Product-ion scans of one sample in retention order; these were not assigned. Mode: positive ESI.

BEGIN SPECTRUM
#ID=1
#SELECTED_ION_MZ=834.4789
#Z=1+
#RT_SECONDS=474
# m/z (Th)|Abundance
776.520|28
717.448|37
710.871|6
593.455|100
571.478|12
471.422|5
146.982|31
115.923|4
90.034|3
88.907|3
END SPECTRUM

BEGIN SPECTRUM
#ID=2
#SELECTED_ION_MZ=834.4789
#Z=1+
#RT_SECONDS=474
# m/z (Th)|Abundance
777.521|43
718.451|73
657.252|18
594.459|100
581.990|18
417.795|20
202.078|5
200.126|16
174.992|13
147.114|20
147.102|16
146.981|52
139.833|15
END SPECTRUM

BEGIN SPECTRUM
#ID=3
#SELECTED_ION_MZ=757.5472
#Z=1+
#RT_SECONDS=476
# m/z (Th)|Abundance
186.078|23
185.077|28
184.073|100
147.113|4
147.100|4
145.091|3
86.096|2
END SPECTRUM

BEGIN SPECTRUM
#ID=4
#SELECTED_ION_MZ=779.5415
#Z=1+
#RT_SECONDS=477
# m/z (Th)|Abundance
298.057|3
185.076|13
184.073|100
147.106|4
147.094|3
146.981|3
109.081|2
86.096|4
END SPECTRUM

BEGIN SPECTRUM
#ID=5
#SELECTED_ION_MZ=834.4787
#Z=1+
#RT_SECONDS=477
# m/z (Th)|Abundance
794.059|7
776.524|29
717.449|54
593.456|100
571.474|15
389.837|7
257.017|7
222.933|6
202.078|2
147.110|9
147.098|8
146.982|28
104.142|4
97.039|3
END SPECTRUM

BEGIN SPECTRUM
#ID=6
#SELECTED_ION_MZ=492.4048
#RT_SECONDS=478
# m/z (Th)|Abundance
202.078|15
185.056|42
149.022|41
147.111|86
147.098|76
128.088|40
85.045|42
74.096|100
END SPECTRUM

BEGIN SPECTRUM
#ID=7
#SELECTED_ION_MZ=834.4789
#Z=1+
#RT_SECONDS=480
# m/z (Th)|Abundance
776.515|30
717.445|41
593.457|100
202.078|3
146.982|46
END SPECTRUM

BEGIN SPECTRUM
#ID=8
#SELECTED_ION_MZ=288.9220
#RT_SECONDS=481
# m/z (Th)|Abundance
202.078|5
173.447|44
173.430|27
171.137|100
99.391|16
90.976|57
68.690|15
59.829|16
END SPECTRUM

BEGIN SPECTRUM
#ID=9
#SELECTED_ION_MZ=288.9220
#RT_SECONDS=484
# m/z (Th)|Abundance
220.934|37
202.078|3
171.138|100
90.976|25
END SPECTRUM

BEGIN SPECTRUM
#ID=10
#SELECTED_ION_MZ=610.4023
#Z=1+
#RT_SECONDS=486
# m/z (Th)|Abundance
535.211|61
305.731|54
202.078|18
174.027|54
147.107|100
147.095|90
115.925|51
END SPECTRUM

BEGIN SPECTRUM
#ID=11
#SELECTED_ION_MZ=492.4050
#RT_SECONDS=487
# m/z (Th)|Abundance
386.241|33
202.078|11
177.857|31
167.033|34
147.108|52
147.096|34
119.057|30
74.096|100
END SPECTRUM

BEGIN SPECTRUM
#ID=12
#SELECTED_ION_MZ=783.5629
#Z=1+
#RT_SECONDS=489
# m/z (Th)|Abundance
186.078|23
185.076|33
184.073|100
124.999|3
86.096|2
END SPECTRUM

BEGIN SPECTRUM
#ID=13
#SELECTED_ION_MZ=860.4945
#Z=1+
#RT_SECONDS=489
# m/z (Th)|Abundance
802.538|22
743.466|34
620.474|4
619.591|3
619.471|100
597.489|17
463.223|2
146.982|31
END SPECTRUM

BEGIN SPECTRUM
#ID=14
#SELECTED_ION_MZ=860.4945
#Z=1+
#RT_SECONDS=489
# m/z (Th)|Abundance
803.541|25
802.530|7
794.660|4
744.467|38
743.462|12
621.476|5
620.474|100
619.471|45
598.494|19
597.491|10
503.330|4
402.724|4
225.024|4
209.890|3
166.156|3
146.982|48
END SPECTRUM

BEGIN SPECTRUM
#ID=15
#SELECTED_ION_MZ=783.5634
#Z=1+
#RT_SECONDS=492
# m/z (Th)|Abundance
187.081|2
186.078|21
185.077|32
184.073|100
125.000|2
END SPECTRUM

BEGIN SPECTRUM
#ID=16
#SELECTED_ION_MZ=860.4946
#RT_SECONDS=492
# m/z (Th)|Abundance
802.539|22
743.465|33
620.476|3
619.471|100
597.490|17
146.982|31
END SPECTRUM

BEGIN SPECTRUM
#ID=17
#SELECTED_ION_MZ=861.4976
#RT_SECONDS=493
# m/z (Th)|Abundance
803.539|29
802.541|10
744.467|37
743.465|11
620.474|100
619.471|45
598.491|15
597.490|9
257.761|3
146.982|48
132.919|2
END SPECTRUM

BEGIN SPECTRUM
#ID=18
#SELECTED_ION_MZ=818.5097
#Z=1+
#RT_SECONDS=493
# m/z (Th)|Abundance
759.438|26
597.487|12
334.171|9
202.078|3
182.940|8
162.956|100
158.907|9
147.110|13
147.097|16
118.144|7
113.086|6
END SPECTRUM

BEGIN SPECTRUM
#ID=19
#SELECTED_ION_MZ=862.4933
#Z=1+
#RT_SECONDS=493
# m/z (Th)|Abundance
804.542|8
802.538|25
745.474|11
743.465|39
621.478|30
620.474|24
619.471|100
598.492|7
597.490|17
320.902|5
250.050|4
146.982|46
99.078|2
END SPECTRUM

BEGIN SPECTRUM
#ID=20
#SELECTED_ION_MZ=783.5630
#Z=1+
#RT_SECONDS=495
# m/z (Th)|Abundance
186.078|22
185.077|34
184.073|100
124.999|2
86.096|2
END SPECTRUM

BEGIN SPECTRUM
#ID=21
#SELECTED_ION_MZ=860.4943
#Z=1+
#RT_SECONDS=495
# m/z (Th)|Abundance
802.538|22
743.465|38
620.476|3
619.472|100
619.353|3
597.490|16
147.105|2
146.982|34
END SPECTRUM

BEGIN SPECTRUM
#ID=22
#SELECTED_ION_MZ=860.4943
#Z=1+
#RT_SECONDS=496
# m/z (Th)|Abundance
803.539|26
802.529|9
762.814|5
744.467|43
743.464|12
620.474|100
619.471|43
598.492|17
598.032|4
597.488|11
408.867|4
313.134|4
302.692|4
147.105|5
147.092|4
146.982|52
END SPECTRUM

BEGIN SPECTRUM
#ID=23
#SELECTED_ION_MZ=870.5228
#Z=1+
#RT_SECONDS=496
# m/z (Th)|Abundance
802.535|18
743.465|29
619.471|100
597.488|17
575.339|4
496.090|4
208.064|3
147.110|4
147.097|5
146.982|39
141.944|3
130.938|3
END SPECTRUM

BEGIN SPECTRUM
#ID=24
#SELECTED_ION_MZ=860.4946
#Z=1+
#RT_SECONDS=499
# m/z (Th)|Abundance
802.537|25
743.465|36
697.568|2
620.478|5
619.472|100
619.355|3
605.742|2
597.490|20
147.109|3
146.982|32
END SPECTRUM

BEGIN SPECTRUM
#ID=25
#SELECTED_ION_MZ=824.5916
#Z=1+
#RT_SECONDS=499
# m/z (Th)|Abundance
782.563|100
781.559|17
647.977|2
184.073|8
147.105|3
END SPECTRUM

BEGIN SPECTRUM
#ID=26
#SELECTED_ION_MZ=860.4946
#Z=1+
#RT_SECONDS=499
# m/z (Th)|Abundance
803.544|27
802.531|7
802.017|6
744.467|37
743.458|12
620.475|100
619.470|35
598.489|19
548.946|5
462.656|5
231.902|5
147.106|8
147.093|6
146.982|42
140.117|4
128.929|3
126.861|3
END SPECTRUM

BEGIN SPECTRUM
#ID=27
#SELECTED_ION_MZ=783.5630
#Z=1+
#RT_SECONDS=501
# m/z (Th)|Abundance
505.250|3
439.223|2
187.081|2
186.078|20
185.077|32
184.073|100
167.979|3
125.000|2
86.096|2
END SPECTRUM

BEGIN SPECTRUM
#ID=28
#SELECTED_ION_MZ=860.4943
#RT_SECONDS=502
# m/z (Th)|Abundance
802.537|17
743.465|42
619.472|100
597.489|14
307.230|3
290.321|3
285.117|3
163.904|3
147.109|3
147.097|3
146.982|29
END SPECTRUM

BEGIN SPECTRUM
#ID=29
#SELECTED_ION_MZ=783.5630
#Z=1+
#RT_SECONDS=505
# m/z (Th)|Abundance
740.436|2
505.249|3
504.248|2
439.224|3
186.078|20
185.991|2
185.077|28
184.073|100
167.979|3
END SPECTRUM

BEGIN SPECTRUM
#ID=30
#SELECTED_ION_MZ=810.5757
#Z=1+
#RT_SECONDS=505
# m/z (Th)|Abundance
766.539|100
597.490|64
170.057|13
147.115|4
147.103|6
137.143|3
117.862|3
98.027|3
END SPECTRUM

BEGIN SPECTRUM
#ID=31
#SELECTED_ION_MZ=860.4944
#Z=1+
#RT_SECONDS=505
# m/z (Th)|Abundance
802.538|19
743.463|40
619.471|100
597.490|13
147.114|4
147.101|3
146.982|33
92.872|2
END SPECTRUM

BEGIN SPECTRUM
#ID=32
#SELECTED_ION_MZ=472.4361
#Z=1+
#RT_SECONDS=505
# m/z (Th)|Abundance
472.439|100
204.115|43
202.078|15
198.210|50
147.105|79
147.093|50
END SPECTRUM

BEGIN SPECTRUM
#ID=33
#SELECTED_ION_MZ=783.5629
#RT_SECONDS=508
# m/z (Th)|Abundance
505.252|3
228.931|2
187.082|3
186.078|21
185.076|33
184.073|100
167.979|2
147.101|2
124.999|2
86.096|2
END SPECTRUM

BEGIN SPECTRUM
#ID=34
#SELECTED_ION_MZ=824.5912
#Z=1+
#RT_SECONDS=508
# m/z (Th)|Abundance
818.572|6
781.559|100
780.548|8
184.074|6
147.107|10
147.095|4
143.026|4
112.114|4
END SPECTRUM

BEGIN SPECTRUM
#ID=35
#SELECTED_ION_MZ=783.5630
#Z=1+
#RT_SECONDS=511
# m/z (Th)|Abundance
411.796|3
301.084|2
292.002|3
186.078|24
185.077|33
184.073|100
176.119|2
167.980|3
166.937|2
154.193|2
147.117|2
147.106|4
147.093|3
139.020|2
END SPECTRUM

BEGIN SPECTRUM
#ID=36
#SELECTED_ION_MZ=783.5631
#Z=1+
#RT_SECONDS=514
# m/z (Th)|Abundance
667.738|4
217.208|4
212.203|3
187.082|4
186.078|20
185.227|3
185.077|30
184.073|100
147.105|5
86.096|2
END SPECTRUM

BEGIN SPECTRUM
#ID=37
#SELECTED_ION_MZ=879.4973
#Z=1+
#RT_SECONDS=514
# m/z (Th)|Abundance
879.500|37
623.255|3
602.524|18
601.520|6
461.205|5
305.001|6
286.991|100
268.980|3
148.924|2
147.111|4
147.098|3
END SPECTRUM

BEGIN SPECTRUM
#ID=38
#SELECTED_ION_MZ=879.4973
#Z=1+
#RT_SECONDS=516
# m/z (Th)|Abundance
879.497|38
623.267|5
602.523|32
601.524|9
499.281|4
461.196|4
400.737|3
305.001|6
286.991|100
180.906|3
104.019|2
END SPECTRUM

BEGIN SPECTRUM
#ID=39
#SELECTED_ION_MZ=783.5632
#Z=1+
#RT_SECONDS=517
# m/z (Th)|Abundance
600.270|5
263.228|4
186.078|18
185.076|26
184.073|100
147.098|4
136.123|4
END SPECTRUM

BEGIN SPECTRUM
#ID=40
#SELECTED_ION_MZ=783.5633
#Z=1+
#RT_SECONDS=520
# m/z (Th)|Abundance
240.937|7
186.078|15
185.988|6
185.076|28
184.073|100
153.183|4
136.127|4
98.983|3
95.854|3
END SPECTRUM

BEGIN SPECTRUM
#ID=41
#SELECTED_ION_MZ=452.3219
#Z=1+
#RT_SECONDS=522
# m/z (Th)|Abundance
452.322|45
435.297|82
317.197|100
273.169|25
255.160|21
245.864|13
239.149|36
217.107|34
202.078|5
163.134|35
147.105|26
145.122|45
96.953|12
END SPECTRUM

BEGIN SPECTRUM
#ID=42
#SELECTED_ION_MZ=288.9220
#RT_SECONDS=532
# m/z (Th)|Abundance
220.934|47
202.078|4
171.138|100
147.111|16
147.099|19
90.976|23
65.031|10
END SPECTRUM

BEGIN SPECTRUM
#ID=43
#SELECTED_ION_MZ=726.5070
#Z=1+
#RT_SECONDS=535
# m/z (Th)|Abundance
585.586|6
585.499|100
472.089|6
176.882|5
158.107|5
END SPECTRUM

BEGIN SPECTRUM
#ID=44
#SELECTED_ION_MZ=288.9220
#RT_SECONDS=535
# m/z (Th)|Abundance
220.935|41
217.248|11
202.078|3
171.138|100
126.979|14
90.976|28
END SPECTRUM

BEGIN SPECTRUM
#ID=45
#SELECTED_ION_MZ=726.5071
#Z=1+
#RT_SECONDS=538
# m/z (Th)|Abundance
726.517|19
585.498|100
347.109|7
202.081|2
181.200|7
157.984|7
150.113|7
147.104|14
END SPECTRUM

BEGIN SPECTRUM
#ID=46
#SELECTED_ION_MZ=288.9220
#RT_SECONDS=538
# m/z (Th)|Abundance
256.821|11
220.934|58
202.078|4
171.138|100
147.106|23
147.093|18
90.976|26
74.066|11
69.968|12
END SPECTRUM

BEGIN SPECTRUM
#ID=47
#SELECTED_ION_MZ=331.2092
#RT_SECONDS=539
# m/z (Th)|Abundance
331.210|100
256.314|11
202.078|4
111.010|10
98.984|11
80.948|36
75.907|11
END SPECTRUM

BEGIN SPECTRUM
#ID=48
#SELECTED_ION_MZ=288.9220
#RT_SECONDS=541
# m/z (Th)|Abundance
220.935|37
202.078|3
171.138|100
120.137|10
95.916|9
90.976|20
79.952|9
END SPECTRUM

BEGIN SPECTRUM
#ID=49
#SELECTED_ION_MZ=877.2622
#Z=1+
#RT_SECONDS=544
# m/z (Th)|Abundance
877.249|100
202.191|18
202.095|1
202.075|7
147.111|22
147.099|26
108.052|11
97.911|10
96.093|9
END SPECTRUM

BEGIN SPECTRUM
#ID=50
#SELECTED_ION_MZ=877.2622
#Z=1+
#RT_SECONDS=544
# m/z (Th)|Abundance
601.524|100
365.983|35
224.186|31
221.166|33
202.078|11
147.102|56
98.996|18
93.863|18
END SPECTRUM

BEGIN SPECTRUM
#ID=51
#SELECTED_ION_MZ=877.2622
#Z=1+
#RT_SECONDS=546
# m/z (Th)|Abundance
877.263|100
484.792|18
414.012|19
210.057|15
202.078|5
170.897|13
147.104|22
125.038|11
END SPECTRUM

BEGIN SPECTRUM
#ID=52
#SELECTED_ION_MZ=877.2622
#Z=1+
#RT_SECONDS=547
# m/z (Th)|Abundance
602.522|69
601.522|100
469.898|60
282.100|69
252.745|65
202.078|21
194.840|60
168.850|49
147.110|100
147.097|59
END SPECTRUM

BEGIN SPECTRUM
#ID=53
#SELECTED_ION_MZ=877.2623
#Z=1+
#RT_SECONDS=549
# m/z (Th)|Abundance
877.266|100
778.537|23
540.240|16
485.034|17
364.243|16
266.793|18
202.078|4
147.115|14
147.102|19
113.120|10
END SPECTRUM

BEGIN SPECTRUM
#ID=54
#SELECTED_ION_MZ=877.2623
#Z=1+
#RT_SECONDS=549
# m/z (Th)|Abundance
774.031|62
601.515|100
363.416|58
230.907|58
210.777|57
202.078|21
178.798|51
171.003|51
147.104|66
114.857|39
107.989|40
91.863|30
END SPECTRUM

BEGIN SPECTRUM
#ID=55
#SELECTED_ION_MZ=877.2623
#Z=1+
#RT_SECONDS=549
# m/z (Th)|Abundance
602.523|100
601.516|99
597.957|60
386.763|55
309.202|58
202.078|16
147.113|70
147.099|60
109.919|38
END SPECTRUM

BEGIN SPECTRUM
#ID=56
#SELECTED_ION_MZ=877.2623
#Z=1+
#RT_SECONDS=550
# m/z (Th)|Abundance
808.154|100
795.606|91
296.247|86
202.099|3
202.078|25
147.107|93
147.095|82
122.042|63
114.146|57
END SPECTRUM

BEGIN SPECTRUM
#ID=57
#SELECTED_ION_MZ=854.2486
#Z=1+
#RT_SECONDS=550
# m/z (Th)|Abundance
854.244|13
506.109|12
505.110|14
449.120|31
448.121|25
447.119|52
446.121|34
445.119|12
431.088|30
430.091|12
375.097|23
374.099|34
373.100|100
372.105|37
371.102|40
358.071|18
357.069|54
356.071|29
355.071|25
301.062|13
297.082|14
147.100|12
END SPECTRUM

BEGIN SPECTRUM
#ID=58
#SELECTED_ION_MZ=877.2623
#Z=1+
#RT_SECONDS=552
# m/z (Th)|Abundance
877.258|100
842.703|26
779.545|42
778.539|51
656.215|28
592.115|25
517.256|25
502.504|30
473.012|27
430.432|22
202.078|8
147.105|39
147.093|26
97.095|14
END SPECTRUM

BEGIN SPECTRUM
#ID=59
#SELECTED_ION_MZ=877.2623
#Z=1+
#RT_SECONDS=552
# m/z (Th)|Abundance
601.521|100
498.316|32
432.908|35
418.370|31
202.078|11
154.812|25
147.108|52
147.095|51
98.882|17
END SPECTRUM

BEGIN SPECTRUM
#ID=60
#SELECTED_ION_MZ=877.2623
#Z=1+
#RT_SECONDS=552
# m/z (Th)|Abundance
714.050|100
325.201|62
265.764|72
202.078|20
192.887|53
186.007|55
147.108|73
147.096|61
END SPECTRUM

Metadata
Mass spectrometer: Orbitrap ID-X
Study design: Lipidomics of the yeast Komagataella phaffii by reverse-phase LC-MS/MS and MSn on an Orbitrap ID-X. The data set serves lipid annotation using MS3 fragmentation; no experimental groups are compared.
Run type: pooled QC
Method: reverse phase, positive mode, MS/MS without DDA, Orbitrap ID-X
Dataset: Komagataella phaffii lipids RP IDX
